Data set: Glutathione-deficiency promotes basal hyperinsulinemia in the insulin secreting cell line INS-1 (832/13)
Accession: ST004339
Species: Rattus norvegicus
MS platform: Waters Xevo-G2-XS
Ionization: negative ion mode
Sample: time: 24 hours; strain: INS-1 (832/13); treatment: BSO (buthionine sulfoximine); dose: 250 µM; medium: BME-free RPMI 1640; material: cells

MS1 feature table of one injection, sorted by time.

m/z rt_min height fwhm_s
336.928 7.77 9.1e3 2
148.963 7.77 8.1e3 3
381.983 7.77 6.4e3 3
355.933 7.77 5.5e3 3
399.925 7.77 5.2e3 3
708.339 7.77 1.9e4 2
256.903 7.77 1.7e4 3
708.090 7.77 1.2e4 2
946.123 7.77 8.7e3 3
994.945 7.77 8.0e3 2
370.934 7.78 6.8e4 3
487.977 7.78 6.2e4 4
263.475 7.78 5.1e4 4
158.924 7.78 4.6e4 4
1034.964 7.78 3.5e4 4
134.046 7.78 3.0e4 3
426.231 7.78 2.7e4 3
201.025 7.78 2.4e4 6
176.935 7.78 2.3e4 4
517.473 7.78 2.1e4 3
450.901 7.78 1.7e4 3
272.958 7.78 1.2e4 3
510.522 7.78 9.1e3 3
264.473 7.78 8.4e3 4
392.903 7.78 7.4e3 4
426.398 7.78 7.2e3 3
585.954 7.78 7.1e3 4
311.168 7.78 6.5e3 6
573.964 7.78 6.2e3 5
543.941 7.78 5.8e3 6
532.446 7.78 5.7e3 3
312.464 7.78 5.4e3 5
408.217 7.78 5.2e3 3
1089.510 7.78 4.9e3 3
298.915 7.78 4.9e3 3
506.619 7.78 3.0e4 3
639.553 7.78 2.9e4 2
639.305 7.78 2.2e4 2
510.372 7.78 1.3e4 3
625.936 7.78 1.1e4 5
270.918 7.78 9.1e3 3
607.919 7.78 6.8e3 4
1056.944 7.78 5.3e3 5
402.010 7.79 6.8e4 2
96.961 7.79 1.6e4 4
325.184 7.79 1.4e4 6
990.155 7.79 1.1e4 3
1138.542 7.79 7.6e3 2
248.960 7.79 2.2e4 3
621.794 7.79 1.7e4 2
621.546 7.79 1.3e4 2
622.298 7.79 6.1e3 2
339.939 7.80 2.1e4 2
547.943 7.80 3.7e4 5
1153.542 7.80 2.3e4 2
565.955 7.80 2.1e4 5
768.690 7.80 8.4e3 2
387.105 7.81 5.9e4 2
405.116 7.81 5.9e4 3
241.013 7.81 3.5e4 2
386.928 7.81 2.2e4 3
391.099 7.81 1.9e4 3
373.088 7.81 1.4e4 2
320.978 7.81 9.3e3 5
329.098 7.81 7.6e3 2
813.652 7.82 2.5e4 2
813.403 7.82 1.6e4 2
788.849 7.82 1.2e4 2
650.921 7.82 8.0e3 2
410.114 7.82 7.8e3 3
650.720 7.82 6.5e3 2
416.966 7.82 5.9e3 2
651.122 7.82 5.2e3 2
579.470 7.82 5.1e4 2
579.580 7.82 4.1e4 1
620.054 7.82 3.9e4 2
580.591 7.82 2.0e4 1
384.984 7.82 1.4e4 2
580.729 7.82 1.2e4 1
421.057 7.82 8.0e3 2
802.373 7.82 6.6e3 2
347.108 7.82 5.8e3 3
580.280 7.82 5.4e3 1
323.028 7.82 5.4e3 2
409.110 7.83 5.4e4 3
424.127 7.83 1.7e4 4
136.963 7.83 5.8e3 11
762.277 7.83 5.6e3 3
294.083 7.84 2.3e4 2
191.270 7.84 9.8e3 2
495.112 7.84 8.7e3 2
349.053 7.84 7.7e3 1
308.100 7.84 6.5e3 3
1187.099 7.84 5.5e3 3
756.258 7.84 5.4e3 1
540.054 7.84 5.1e3 2
610.111 7.84 4.7e3 1
1044.173 7.84 7.1e3 2
866.748 7.84 6.3e3 2
680.068 7.85 2.4e4 2
679.819 7.85 1.7e4 2
680.570 7.85 9.4e3 2
951.943 7.85 9.2e3 2
702.071 7.85 8.9e3 3
662.312 7.86 2.4e4 2
662.060 7.86 1.6e4 2
812.707 7.86 5.6e3 2
1067.663 7.86 5.4e3 2
1067.789 7.86 5.3e3 3
1067.537 7.86 5.0e3 3
444.941 7.86 4.9e4 3
156.077 7.86 1.6e4 4
404.066 7.86 1.2e4 2
179.124 7.86 5.1e3 4
128.034 7.87 6.3e4 2
1138.893 7.87 5.4e4 2
445.942 7.87 5.3e4 3
196.062 7.87 5.3e4 3
320.388 7.87 4.2e4 2
446.943 7.87 3.1e4 3
342.045 7.87 2.9e4 2
854.418 7.87 2.9e4 2
443.942 7.87 2.4e4 3
216.052 7.87 1.9e4 2
240.333 7.87 1.9e4 1
172.060 7.87 1.2e4 2
380.027 7.87 1.0e4 2
362.017 7.87 9.1e3 2
683.330 7.87 6.8e3 2
665.078 7.87 6.6e3 2
649.117 7.87 6.5e3 2
683.130 7.87 6.2e3 2
152.071 7.87 5.2e3 2
683.531 7.87 4.7e3 2
854.166 7.87 2.5e4 2
1073.007 7.87 2.1e4 2
853.915 7.87 1.4e4 2
714.999 7.87 9.2e3 2
259.020 7.87 7.6e3 2
327.051 7.88 1.8e4 4
1074.506 7.88 5.9e3 2
568.012 7.88 9.3e3 2
568.261 7.89 1.2e4 2
593.525 7.89 4.3e4 2
593.273 7.89 3.4e4 2
594.025 7.89 1.3e4 2
1076.549 7.89 1.0e4 2
1187.907 7.89 9.9e3 1
1198.554 7.89 8.4e3 2
521.984 7.90 6.2e4 3
404.094 7.90 5.3e3 1
885.117 7.90 4.5e4 2
453.039 7.90 4.7e3 2
587.132 7.91 6.0e4 3
294.082 7.91 1.5e4 2
494.972 7.91 8.4e3 3
1032.968 7.91 5.4e3 2
422.088 7.91 6.6e4 1
1154.034 7.91 2.2e4 2
234.914 7.91 9.4e3 3
769.018 7.91 7.2e3 2
665.251 7.91 5.0e3 1
465.979 7.92 3.2e4 2
855.186 7.92 2.0e4 1
387.047 7.92 1.7e4 13
579.027 7.92 6.3e3 4
618.098 7.92 5.5e3 3
811.702 7.92 4.6e4 2
400.955 7.92 2.6e4 4
520.013 7.92 1.2e4 5
418.027 7.92 8.2e3 2
340.839 7.92 7.1e3 2
869.097 7.92 7.1e3 2
1130.565 7.92 4.7e3 2
158.924 7.93 5.8e4 3
300.848 7.93 1.5e4 1
480.975 7.93 1.2e4 3
272.958 7.93 9.6e3 2
608.772 7.93 4.8e3 2
490.945 7.93 4.7e3 2
542.928 7.93 5.4e4 2
504.950 7.93 5.3e4 3
575.983 7.93 2.5e4 2
483.576 7.93 2.3e4 2
403.198 7.93 1.8e4 3
634.037 7.93 1.8e4 2
564.951 7.93 1.5e4 3
487.244 7.93 1.3e4 2
633.787 7.93 1.2e4 2
251.961 7.93 1.0e4 2
134.046 7.93 9.8e3 4
566.959 7.93 9.7e3 2
493.943 7.93 8.6e3 2
487.393 7.93 8.6e3 2
966.933 7.93 8.1e3 2
634.538 7.93 6.0e3 2
805.373 7.93 5.6e3 2
521.000 7.94 3.8e4 3
441.033 7.94 9.0e3 4
629.022 7.94 7.0e3 3
742.069 7.95 1.3e4 2
309.507 7.95 5.1e3 2
372.962 7.95 5.0e4 3
1016.463 7.95 3.1e4 2
1137.531 7.95 1.5e4 3
218.948 7.95 7.3e3 4
248.970 7.95 6.6e3 3
758.346 7.95 5.7e3 2
677.304 7.95 5.1e3 2
606.074 7.96 2.3e4 10
355.933 7.96 1.0e4 3
325.183 7.96 8.3e3 4
218.945 7.96 7.4e3 4
534.569 7.96 5.8e3 2
358.879 7.96 5.1e3 2
373.945 7.97 2.6e4 2
518.982 7.97 1.8e4 3
284.039 7.97 5.5e3 6
247.035 7.98 1.1e4 2
159.055 7.98 8.2e3 2
540.054 7.98 7.5e3 7
305.067 7.98 1.0e4 2
800.830 7.98 6.1e3 2
1097.491 7.99 5.6e4 2
1069.138 7.99 5.0e3 3
566.184 7.99 2.1e4 2
587.133 7.99 1.8e4 6
731.322 7.99 1.2e4 2
749.188 7.99 8.5e3 3
523.080 7.99 8.1e3 2
398.534 7.99 8.0e3 2
1047.168 7.99 5.5e3 3
798.085 8.00 4.8e3 3
552.169 8.00 1.5e4 2
495.956 8.00 1.4e4 4
1155.552 8.00 1.1e4 3
217.119 8.00 9.5e3 3
1050.232 8.00 7.6e3 2
498.957 8.00 5.3e3 4
686.043 8.00 5.2e3 2
1155.658 8.01 1.2e4 2
1050.495 8.01 1.2e4 2
555.066 8.01 1.0e4 2
584.139 8.01 6.4e3 4
840.387 8.01 5.4e3 2
623.206 8.01 5.3e3 3
496.983 8.01 5.2e3 4
840.182 8.01 4.9e3 2
402.010 8.01 4.7e4 2
256.903 8.01 3.0e4 4
461.951 8.01 2.6e4 3
482.199 8.01 2.4e4 2
308.099 8.01 2.3e4 13
538.151 8.01 2.1e4 2
145.375 8.01 1.7e4 2
497.973 8.01 1.1e4 4
384.002 8.01 8.4e3 2
1155.859 8.01 8.1e3 3
280.105 8.01 7.4e3 10
132.029 8.01 7.4e3 8
585.956 8.01 6.4e3 2
418.005 8.01 5.3e3 3
227.099 8.02 8.1e3 3
151.117 8.02 6.6e3 3
319.063 8.02 6.2e3 3
1091.252 8.02 5.4e3 2
524.135 8.02 5.2e3 2
1071.181 8.02 1.2e4 2
881.861 8.02 9.2e3 2
609.190 8.02 4.7e3 3
535.084 8.03 5.4e4 2
533.172 8.03 6.0e3 2
546.073 8.03 4.7e3 2
449.319 8.03 5.7e4 1
369.094 8.03 3.2e4 2
449.490 8.03 1.6e4 1
345.093 8.03 9.1e3 2
346.932 8.03 6.4e3 3
328.923 8.04 4.1e4 2
773.202 8.04 1.6e4 3
595.176 8.04 5.8e3 3
435.125 8.04 5.7e3 14
442.017 8.04 6.5e4 2
519.968 8.04 2.4e4 2
543.963 8.04 2.0e4 2
522.213 8.04 1.1e4 2
424.006 8.04 6.1e3 2
537.978 8.04 5.3e3 3
254.990 8.05 2.7e4 3
975.302 8.05 1.9e4 2
706.292 8.05 1.9e4 2
96.967 8.05 8.7e3 23
248.970 8.05 6.2e3 3
494.971 8.05 5.6e3 4
193.026 8.05 4.9e3 4
478.978 8.06 1.3e4 3
765.098 8.06 9.1e3 2
479.962 8.07 4.0e4 3
338.988 8.07 2.6e4 4
1129.818 8.07 5.4e3 3
176.934 8.08 3.2e4 3
314.908 8.08 1.0e4 3
1125.489 8.08 8.7e3 3
445.084 8.08 8.5e3 3
446.072 8.08 5.8e3 3
1129.156 8.08 5.4e3 3
472.038 8.08 5.2e3 3
248.973 8.08 5.8e3 4
1179.510 8.10 5.1e3 2
398.824 8.11 2.6e4 2
318.858 8.11 1.1e4 3
198.907 8.11 6.9e3 2
1118.457 8.11 6.3e3 2
535.962 8.11 6.0e3 2
496.942 8.11 4.8e3 2
1118.318 8.11 5.7e3 3
984.303 8.12 1.1e4 2
910.299 8.13 5.3e3 1
248.970 8.15 5.8e3 3
1137.355 8.15 3.9e4 2
280.101 8.15 5.3e3 14
556.162 8.16 9.8e3 2
1113.341 8.16 7.6e3 2
294.879 8.17 7.5e3 4
609.206 8.17 1.4e4 2
159.112 8.17 1.0e4 3
552.005 8.19 9.9e3 5
1120.713 8.20 1.1e4 3
1119.989 8.20 1.0e4 3
1047.359 8.20 8.8e3 3
1118.985 8.20 8.6e3 2
1047.484 8.20 7.0e3 1
987.634 8.20 6.7e3 3
1120.116 8.20 6.6e3 3
932.762 8.20 6.1e3 3
1118.254 8.20 5.9e4 3
1118.521 8.20 4.9e4 2
1048.297 8.20 4.8e4 2
1198.628 8.20 3.8e4 3
1048.549 8.20 3.6e4 2
931.875 8.20 2.4e4 3
1198.772 8.20 2.3e4 3
986.925 8.20 1.9e4 3
217.004 8.20 1.7e4 2
1199.915 8.20 1.5e4 2
1050.672 8.20 1.2e4 3
1129.121 8.20 1.2e4 2
1198.915 8.20 1.1e4 2
1050.917 8.20 1.1e4 3
1121.182 8.20 1.1e4 3
1117.251 8.20 1.0e4 3
1197.128 8.20 9.5e3 3
987.866 8.20 8.6e3 3
1117.385 8.20 8.6e3 2
1197.269 8.20 7.8e3 3
987.685 8.20 7.5e3 3
478.788 8.20 7.3e3 2
838.636 8.20 6.1e3 3
987.517 8.20 5.3e3 3
1123.320 8.20 5.2e3 2
1123.651 8.20 4.9e3 3
933.154 8.20 4.7e3 3
1198.486 8.21 5.8e4 3
1198.696 8.21 3.3e4 2
986.810 8.21 3.0e4 2
931.713 8.21 2.7e4 3
1198.841 8.21 1.7e4 3
1047.170 8.21 1.1e4 3
1121.051 8.21 1.1e4 3
1116.989 8.21 1.0e4 2
985.691 8.21 8.1e3 3
986.102 8.21 5.8e3 3
1053.104 8.21 5.3e3 3
1051.988 8.21 5.3e3 2
985.338 8.21 5.0e3 2
1198.127 8.21 6.2e4 3
1129.257 8.21 1.0e4 3
1058.556 8.21 1.0e4 3
1049.801 8.21 9.2e3 3
996.283 8.21 8.6e3 2
1058.681 8.21 7.0e3 2
996.105 8.21 6.9e3 3
1122.386 8.21 6.1e3 2
929.305 8.24 5.9e3 3
1128.327 8.25 7.8e3 2
236.904 8.25 5.1e3 8
606.072 8.25 6.7e3 10
320.062 8.26 6.6e3 12
302.054 8.28 1.2e4 16
294.883 8.29 1.2e4 3
425.080 8.30 1.8e4 24
401.068 8.30 5.0e3 51
312.891 8.31 7.7e3 25
191.159 8.31 6.4e3 10
294.879 8.32 1.2e4 19
477.188 8.32 6.6e3 31
372.857 8.32 5.0e3 25
111.008 8.33 5.1e4 29
174.949 8.34 2.5e4 83
387.046 8.34 1.1e4 26
